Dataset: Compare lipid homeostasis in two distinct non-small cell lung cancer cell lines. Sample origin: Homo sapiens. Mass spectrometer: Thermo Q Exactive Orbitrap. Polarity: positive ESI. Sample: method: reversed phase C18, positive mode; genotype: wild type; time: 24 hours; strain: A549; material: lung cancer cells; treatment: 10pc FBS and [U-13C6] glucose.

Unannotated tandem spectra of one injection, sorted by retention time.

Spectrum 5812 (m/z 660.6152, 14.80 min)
m/z	相対強度
91.9909	77
153.0036	140
155.0186	167
171.0137	999
268.8017	45
365.1070	40
391.3038	358
633.3140	39
643.5837	209
660.6144	131

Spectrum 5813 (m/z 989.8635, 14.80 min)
m/z	相対強度
147.9992	57
253.8677	65
566.4142	68
705.5881	999
989.8624	945

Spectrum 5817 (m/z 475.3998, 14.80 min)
m/z	相対強度
50.9499	160
63.9725	190
64.9775	289
89.1138	173
102.8498	202
153.0043	219
171.0130	999
192.0145	221
383.9389	234

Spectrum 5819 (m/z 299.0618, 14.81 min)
m/z	相対強度
55.9130	48
73.0467	78
91.0574	109
135.0032	58
227.0398	102
267.0188	76
268.9960	171
283.0464	384
285.0277	999
299.0613	215

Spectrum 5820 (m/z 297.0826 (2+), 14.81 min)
m/z	相対強度
73.0467	23
91.0572	34
225.0427	24
265.0193	14
266.9984	38
281.0501	107
283.0298	195
299.0610	999

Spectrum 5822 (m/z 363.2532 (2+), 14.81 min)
m/z	相対強度
57.0700	880
89.0585	16
99.1167	26
104.9922	14
139.5165	15
149.0231	999
161.8855	15
167.0339	19
177.7530	16
356.2503	19

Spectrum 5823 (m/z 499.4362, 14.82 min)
m/z	相対強度
153.0032	202
155.0186	186
171.0137	999
223.1175	70
239.1122	147
303.7671	22
391.3039	91
468.5040	28
475.3968	95
483.8061	24

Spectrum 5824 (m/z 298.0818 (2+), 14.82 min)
m/z	相対強度
73.0468	18
91.0571	24
226.0428	20
266.0196	19
267.9984	33
282.0506	104
283.0300	17
284.0305	192
300.0615	999

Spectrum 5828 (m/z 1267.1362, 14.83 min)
m/z	相対強度
105.0699	311
306.2073	172
356.3820	170
384.3248	999
385.3278	649
401.3500	667
402.3558	285
484.8284	162
665.5930	208
666.5969	233

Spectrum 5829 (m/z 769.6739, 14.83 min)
m/z	相対強度
127.1111	167
184.0736	279
197.0111	316
198.9902	151
213.0056	243
214.9854	338
229.0002	999
230.9816	187
684.2252	188
769.6658	346

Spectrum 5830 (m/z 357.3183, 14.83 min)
m/z	相対強度
61.0103	73
75.0259	33
77.0053	175
79.0208	71
91.9916	38
93.0364	44
95.0158	999
105.0364	79
107.0517	30
123.0412	37

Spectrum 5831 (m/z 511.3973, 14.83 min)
m/z	相対強度
97.1234	607
197.1773	643
297.6848	679
511.3926	999

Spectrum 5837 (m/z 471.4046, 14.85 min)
m/z	相対強度
151.0237	222
153.0396	576
167.0186	469
169.0344	759
171.0138	146
185.0294	999
237.1324	437
253.1284	158
405.3212	278
471.4110	67

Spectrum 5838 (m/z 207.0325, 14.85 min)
m/z	相対強度
60.0558	999
61.0534	359
147.0804	508
207.0322	575

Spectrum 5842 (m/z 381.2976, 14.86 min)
m/z	相対強度
53.9815	161
189.1983	164
231.8269	186
372.7450	188
381.2929	999

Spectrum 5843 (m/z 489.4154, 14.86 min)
m/z	相対強度
50.1010	368
56.3139	484
62.6485	397
80.2552	398
86.7573	379
91.7351	389
91.9915	999
121.1729	519
121.2576	451
193.0261	585

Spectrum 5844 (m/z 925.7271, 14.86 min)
m/z	相対強度
86.0963	88
184.0731	999
212.8633	77
273.6972	77
346.8672	84
591.8163	94
700.7756	81

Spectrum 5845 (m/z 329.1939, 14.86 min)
m/z	相対強度
98.9840	999
123.0413	103
137.0571	79
144.8779	56
174.9927	83
180.8300	59
181.0828	100
183.0632	93
197.0791	154
255.1203	196

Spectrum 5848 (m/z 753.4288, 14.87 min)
m/z	相対強度
91.9982	999
101.0139	416
123.0611	457
129.8435	428
331.3762	521
361.9714	490
668.5626	548
748.0002	608

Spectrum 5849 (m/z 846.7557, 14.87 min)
m/z	相対強度
81.0696	577
83.0855	460
85.1010	346
93.0691	332
95.0852	460
121.1012	486
135.1173	389
184.0733	999
575.4977	543
789.5236	380

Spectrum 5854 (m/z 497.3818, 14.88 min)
m/z	相対強度
172.1865	413
231.0332	361
272.7170	365
362.2700	360
431.3662	410
497.3799	999

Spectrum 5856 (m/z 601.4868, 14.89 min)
m/z	相対強度
197.0121	164
198.9911	189
213.0062	323
214.9851	478
229.0011	999
230.9797	244
247.0119	211
267.0875	189
281.1054	131
601.4839	328

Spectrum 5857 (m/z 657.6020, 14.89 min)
m/z	相対強度
91.9983	193
105.0697	366
231.1301	192
355.9989	211
358.3084	999
375.3350	265
384.3245	420
418.1579	195
483.5045	223

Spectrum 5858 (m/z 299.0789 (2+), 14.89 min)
m/z	相対強度
62.9818	23
73.0466	18
91.0570	26
135.0026	21
227.0392	23
267.0167	16
268.9962	40
283.0486	95
285.0273	185
301.0586	999

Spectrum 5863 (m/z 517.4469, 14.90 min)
m/z	相対強度
80.9476	990
102.9740	916
126.0827	979
295.1839	999

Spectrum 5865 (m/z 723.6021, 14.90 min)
m/z	相対強度
120.8353	71
164.0645	79
353.7876	91
688.7115	81
702.6656	82
719.7795	92
723.6001	999

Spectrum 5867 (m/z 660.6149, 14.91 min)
m/z	相対強度
91.9926	32
99.1386	29
153.0033	166
155.0187	132
171.0136	999
212.9855	31
391.3045	313
426.4478	37
480.0315	40
643.5847	223

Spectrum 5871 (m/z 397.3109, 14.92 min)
m/z	相対強度
80.9478	460
82.9825	294
90.0619	277
162.0436	342
210.7924	381
214.9504	351
283.9275	377
358.0695	321
397.3106	999

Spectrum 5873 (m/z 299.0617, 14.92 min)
m/z	相対強度
73.0465	71
91.0575	124
135.0023	90
227.0412	76
267.0157	96
268.9969	171
281.0550	125
283.0490	476
285.0275	999
299.0623	340

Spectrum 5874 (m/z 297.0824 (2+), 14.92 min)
m/z	相対強度
73.0467	21
91.0572	32
225.0424	21
265.0190	16
266.9986	35
281.0502	101
283.0298	185
299.0610	999
